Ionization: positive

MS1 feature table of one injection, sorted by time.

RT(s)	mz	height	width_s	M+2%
929	486.497	1.8e1	5	-
929	571.499	1.5e1	4	-
929	648.638	6.7e1	12	-
929	605.588	4.2e1	4	-
929	635.634	3.6e1	13	-
929	504.453	3.0e1	7	-
929	659.620	2.1e1	5	-
929	730.728	2.0e1	11	-
929	703.693	1.7e1	6	-
930	512.521	6.5e1	12	-
930	600.546	5.8e1	18	-
930	468.456	2.9e1	9	-
930	422.355	1.8e1	4	-
930	657.613	1.8e1	6	-
930	185.989	1.7e1	7	-
931	619.586	5.0e1	8	-
931	662.657	5.0e1	5	-
931	611.625	3.7e1	6	-
931	528.547	3.5e1	6	-
931	529.252	3.3e1	13	-
931	521.479	3.1e1	3	-
931	427.295	3.0e1	4	-
931	586.536	5.3e1	14	-
931	518.482	3.6e1	5	-
931	665.668	2.8e1	8	-
932	646.622	6.2e1	9	-
932	567.565	5.6e1	6	-
932	577.549	5.5e1	11	-
932	537.528	4.9e1	2	-
932	563.536	4.6e1	20	-
932	642.596	3.3e1	6	-
932	675.670	3.2e1	5	-
932	103.957	3.1e1	29	-
932	704.704	2.5e1	3	-
932	265.965	1.8e1	5	-
932	399.335	1.5e1	4	-
932	644.610	4.5e1	5	-
932	480.453	3.8e1	6	-
932	146.982	3.8e1	8	-
932	457.328	2.8e1	11	-
932	584.620	2.7e1	5	-
932	137.964	1.4e1	5	-
933	551.532	6.0e1	10	-
933	658.628	4.9e1	8	-
933	581.585	4.8e1	11	-
933	663.658	4.5e1	11	-
933	637.638	4.2e1	5	-
933	509.494	3.6e1	3	-
933	617.593	3.0e1	5	-
933	596.605	7.6e1	9	-
933	498.501	7.0e1	6	-
933	546.501	6.3e1	29	-
933	595.610	4.7e1	6	-
933	518.463	3.5e1	5	-
933	597.618	2.9e1	4	-
933	687.656	2.1e1	5	-
933	383.278	2.0e1	3	-
933	545.492	1.9e1	4	-
933	722.745	1.3e1	6	-
934	186.980	6.3e1	9	-
934	482.470	5.5e1	9	-
934	145.957	5.3e1	11	-
934	649.639	3.8e1	6	-
934	631.607	3.5e1	4	-
934	513.521	3.0e1	10	-
934	601.557	2.7e1	7	-
934	616.578	7.7e1	16	-
934	591.562	5.4e1	8	-
934	718.699	2.5e1	6	-
935	593.582	5.6e1	8	-
935	609.604	4.3e1	3	-
935	639.660	3.9e1	4	-
935	690.698	3.9e1	7	-
935	643.605	2.8e1	10	-
935	497.482	2.6e1	4	-
935	452.429	1.8e1	8	-
935	136.026	1.5e1	11	-
935	496.489	6.8e1	10	-
935	572.522	4.9e1	6	-
935	558.508	4.4e1	5	-
935	686.669	3.7e1	6	-
935	226.955	3.5e1	6	-
935	659.622	3.0e1	5	-
935	527.230	2.9e1	5	-
935	615.566	2.9e1	6	-
935	313.271	2.8e1	6	-
935	114.016	2.0e1	14	-
935	399.305	1.9e1	4	-
935	454.432	1.8e1	2	-
935	695.693	1.8e1	4	-
936	638.644	6.5e1	6	-
936	610.621	6.5e1	14	-
936	605.586	5.7e1	4	-
936	583.598	4.3e1	5	-
936	142.990	3.8e1	15	-
936	468.458	3.1e1	11	-
936	470.480	2.8e1	5	-
936	602.570	7.1e1	4	-
936	496.481	6.6e1	6	-
936	494.473	5.9e1	4	-
936	621.624	5.5e1	3	-
936	619.602	5.1e1	4	-
936	506.468	5.0e1	6	-
936	716.688	3.7e1	4	-
936	702.685	2.8e1	3	-
936	570.485	2.3e1	5	-
937	512.514	7.0e1	5	-
937	660.640	6.4e1	17	-
937	520.494	6.2e1	3	-
937	644.602	5.8e1	12	-
937	672.651	4.7e1	5	-
937	656.610	4.5e1	13	-
937	528.550	3.9e1	10	-
937	651.657	3.3e1	8	-
937	714.685	2.8e1	10	-
937	682.623	2.7e1	8	-
937	543.566	2.1e1	7	-
937	560.523	7.0e1	3	-
937	500.516	2.6e1	4	-
937	689.674	2.1e1	6	-
937	557.583	2.0e1	6	-
937	585.519	1.5e1	5	-
938	532.478	5.1e1	4	-
938	666.688	3.4e1	3	-
938	587.540	3.3e1	20	-
938	700.666	3.2e1	11	-
938	675.667	3.2e1	4	-
938	101.507	2.9e1	14	-
938	627.573	2.4e1	5	-
938	726.689	1.5e1	4	-
938	617.421	1.5e1	6	-
938	600.538	4.6e1	3	-
938	541.550	4.2e1	11	-
938	691.678	2.6e1	5	-
938	744.737	1.8e1	4	-
939	596.613	7.5e1	7	-
939	539.541	6.2e1	10	-
939	652.661	5.6e1	6	-
939	623.625	4.1e1	4	-
939	665.687	2.9e1	4	-
939	456.460	2.0e1	6	-
939	284.918	1.7e1	7	-
939	713.659	1.5e1	6	-
939	421.338	1.3e1	5	-
939	508.485	6.9e1	4	-
939	593.581	5.7e1	3	-
939	635.628	5.6e1	14	-
939	506.477	5.2e1	4	-
939	223.986	4.1e1	3	-
939	529.246	2.6e1	10	-
939	483.468	2.2e1	5	-
939	136.020	1.7e1	10	-
939	100.957	1.5e1	4	-
940	616.574	7.5e1	11	-
940	339.349	6.5e1	3	-
940	674.653	5.1e1	23	-
940	619.595	4.8e1	4	-
940	595.605	4.8e1	4	-
940	690.691	4.5e1	6	-
940	569.585	4.1e1	15	-
940	558.498	3.6e1	4	-
940	533.485	2.6e1	6	-
940	498.503	6.5e1	9	-
940	614.568	6.2e1	12	-
940	563.542	5.9e1	9	-
940	567.571	5.8e1	6	-
940	628.579	5.8e1	10	-
940	537.514	4.7e1	5	-
940	678.688	4.7e1	13	-
940	542.566	4.1e1	8	-
940	245.877	1.8e1	4	-
941	520.486	7.0e1	15	-
941	560.517	6.9e1	12	-
941	614.556	5.8e1	6	-
941	145.956	4.2e1	15	-
941	732.714	2.2e1	3	-
941	464.430	1.5e1	5	-
941	579.567	6.7e1	12	-
941	595.594	5.2e1	9	-
941	544.498	2.8e1	5	-
941	559.513	2.2e1	6	-
942	512.509	6.7e1	4	-
942	532.485	5.5e1	5	-
942	165.989	3.0e1	7	-
942	514.530	2.8e1	4	-
942	744.726	2.4e1	4	-
942	728.700	2.2e1	5	-
942	585.509	2.0e1	5	-
942	595.233	1.6e1	4	-
942	666.677	4.4e1	4	-
942	704.697	3.6e1	8	-
942	530.478	3.6e1	11	-
942	523.496	3.1e1	3	-
942	679.709	2.2e1	5	-
943	642.586	4.6e1	9	-
943	697.667	1.8e1	4	-
943	627.678	1.4e1	4	-
943	678.679	5.0e1	5	-
943	601.546	3.3e1	5	-
943	490.434	2.0e1	7	-
